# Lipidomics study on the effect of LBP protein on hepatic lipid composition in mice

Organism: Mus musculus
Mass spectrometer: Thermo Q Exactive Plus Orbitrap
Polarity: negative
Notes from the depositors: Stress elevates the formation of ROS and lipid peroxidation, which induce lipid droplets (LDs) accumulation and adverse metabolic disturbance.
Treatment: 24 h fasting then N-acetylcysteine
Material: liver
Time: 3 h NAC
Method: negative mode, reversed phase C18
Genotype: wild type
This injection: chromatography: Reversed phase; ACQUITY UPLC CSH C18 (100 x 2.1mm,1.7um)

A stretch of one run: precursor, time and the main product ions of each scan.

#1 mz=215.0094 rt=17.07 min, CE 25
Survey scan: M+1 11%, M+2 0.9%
strong (>30%): 215.0092
weak (<5%): 214.9603 214.9702 215.0587 215.1279

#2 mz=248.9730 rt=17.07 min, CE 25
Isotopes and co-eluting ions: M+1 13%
strong (>30%): 248.9729
medium (5-30%): 112.9846

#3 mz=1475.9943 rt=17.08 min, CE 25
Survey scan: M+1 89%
strong (>30%): 152.9950 279.2327 415.2266 1475.9961
medium (5-30%): 78.9579 88.8869 229.2746 230.2916 301.2321 307.2633 402.4625 433.2382 631.9764 695.4655 723.4946 957.2527

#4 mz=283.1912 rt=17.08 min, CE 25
strong (>30%): 283.1944
medium (5-30%): 221.1887 228.0903 239.2016 265.1806

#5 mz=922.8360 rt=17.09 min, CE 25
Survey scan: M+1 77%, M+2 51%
strong (>30%): 255.7752 301.2047 301.2469 744.6163
medium (5-30%): 112.9854 517.3270 552.9769

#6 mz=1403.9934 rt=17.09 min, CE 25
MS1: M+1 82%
strong (>30%): 78.9583 152.9952 255.2327 281.2479 391.2259 673.4811 1403.9841
medium (5-30%): 134.0506 156.9553 169.9701 255.2064 309.9854 409.2388 680.8242 1056.6935

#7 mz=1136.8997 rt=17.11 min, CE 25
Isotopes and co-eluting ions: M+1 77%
strong (>30%): 301.2027 303.2318 1136.9055
medium (5-30%): 105.0835 226.1936 279.2334 301.2446 493.9386 582.8460 850.6609

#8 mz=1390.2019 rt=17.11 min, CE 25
strong (>30%): 89.1216 212.1075 222.9510 320.2316 344.1521 396.1744

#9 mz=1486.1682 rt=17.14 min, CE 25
strong (>30%): 78.9580 92.9708 106.9236 110.9138 221.9227 227.2410 241.0114 301.2211 607.5746 1307.1521

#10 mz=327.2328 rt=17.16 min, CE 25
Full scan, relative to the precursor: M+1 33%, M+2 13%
strong (>30%): 283.2438 301.2320 327.2297
medium (5-30%): 75.0077 112.9835 216.0741 245.7829

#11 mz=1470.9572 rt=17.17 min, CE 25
strong (>30%): 279.2341 301.2238
medium (5-30%): 152.9954 178.8718 189.2339 376.3154 415.2286 834.0200 1200.8282

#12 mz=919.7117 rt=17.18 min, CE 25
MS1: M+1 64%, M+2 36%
strong (>30%): 301.2276 741.6053
medium (5-30%): 92.0811 568.0480 873.7141

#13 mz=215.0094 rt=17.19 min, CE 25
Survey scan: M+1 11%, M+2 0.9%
strong (>30%): 215.0092
weak (<5%): 182.8592

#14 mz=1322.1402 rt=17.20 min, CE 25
strong (>30%): 80.8811 401.8387 681.1453 752.3347

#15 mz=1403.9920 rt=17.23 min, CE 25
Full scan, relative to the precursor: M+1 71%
strong (>30%): 78.9580 152.9956 255.2333 281.2472 391.2275 1404.0021
medium (5-30%): 110.9239 179.9923 196.1185 1148.2218

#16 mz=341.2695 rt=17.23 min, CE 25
strong (>30%): 75.0077 239.0417 281.0872 297.2431
medium (5-30%): 157.0857 167.8938 231.2595 283.2634 341.2700

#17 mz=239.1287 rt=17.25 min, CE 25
strong (>30%): 102.9558 195.1383 239.1294
medium (5-30%): 151.1118

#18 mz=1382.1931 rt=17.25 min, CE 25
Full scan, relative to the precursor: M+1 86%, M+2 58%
strong (>30%): 110.9322 149.0810 301.2405 723.7759 987.8179

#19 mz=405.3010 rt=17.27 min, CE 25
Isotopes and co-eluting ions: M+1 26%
strong (>30%): 149.0599 255.2327 301.2102
medium (5-30%): 202.9278 234.7346 293.1332 301.2464 317.0219

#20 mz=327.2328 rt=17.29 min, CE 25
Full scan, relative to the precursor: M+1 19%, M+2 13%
strong (>30%): 283.2424 301.2339 327.2285
medium (5-30%): 75.0077 294.9608

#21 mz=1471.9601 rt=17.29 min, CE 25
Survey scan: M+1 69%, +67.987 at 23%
strong (>30%): 279.2326 1471.9543
medium (5-30%): 91.9977 152.9946 158.9390 206.9701 415.2278 853.4390 854.4532

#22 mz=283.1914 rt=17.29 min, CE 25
strong (>30%): 283.1947
medium (5-30%): 96.9873 107.0482 239.2039 265.1811

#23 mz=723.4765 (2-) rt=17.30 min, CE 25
strong (>30%): 279.2324 283.2660 419.2572
medium (5-30%): 87.6573 116.3450 136.2981 140.5816 144.9460 152.9941 228.6089 228.6312 321.5157 335.2169 353.3535 508.6235 841.4446 866.0820

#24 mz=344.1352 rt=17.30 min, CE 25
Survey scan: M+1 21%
strong (>30%): 131.8947 146.1523 202.9288 208.0638 231.2443

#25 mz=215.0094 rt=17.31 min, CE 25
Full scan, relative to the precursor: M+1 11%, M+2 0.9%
strong (>30%): 215.0092
weak (<5%): 182.8582

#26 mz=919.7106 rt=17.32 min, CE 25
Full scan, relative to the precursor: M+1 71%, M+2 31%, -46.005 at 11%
strong (>30%): 741.6090 873.7040
medium (5-30%): 100.0922 112.9844 230.1508 285.9900 328.0858

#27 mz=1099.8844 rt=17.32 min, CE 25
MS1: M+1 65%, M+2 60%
strong (>30%): 301.2185 703.2164
medium (5-30%): 110.9438 441.9022 648.8723 1090.7130

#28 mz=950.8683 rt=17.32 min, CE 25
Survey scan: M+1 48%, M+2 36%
strong (>30%): 91.9110 155.8234 193.8477 301.2364

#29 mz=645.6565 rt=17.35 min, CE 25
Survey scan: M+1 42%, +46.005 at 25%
strong (>30%): 645.6529
medium (5-30%): 78.1456 86.1817 137.9633 154.5704 202.5428 246.2227 386.5267

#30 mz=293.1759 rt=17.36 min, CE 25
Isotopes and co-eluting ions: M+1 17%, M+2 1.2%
strong (>30%): 221.1542 236.1050 293.1774
medium (5-30%): 193.1592 208.0640 220.1466 249.1864
weak (<5%): 221.1293 236.0772 236.1328
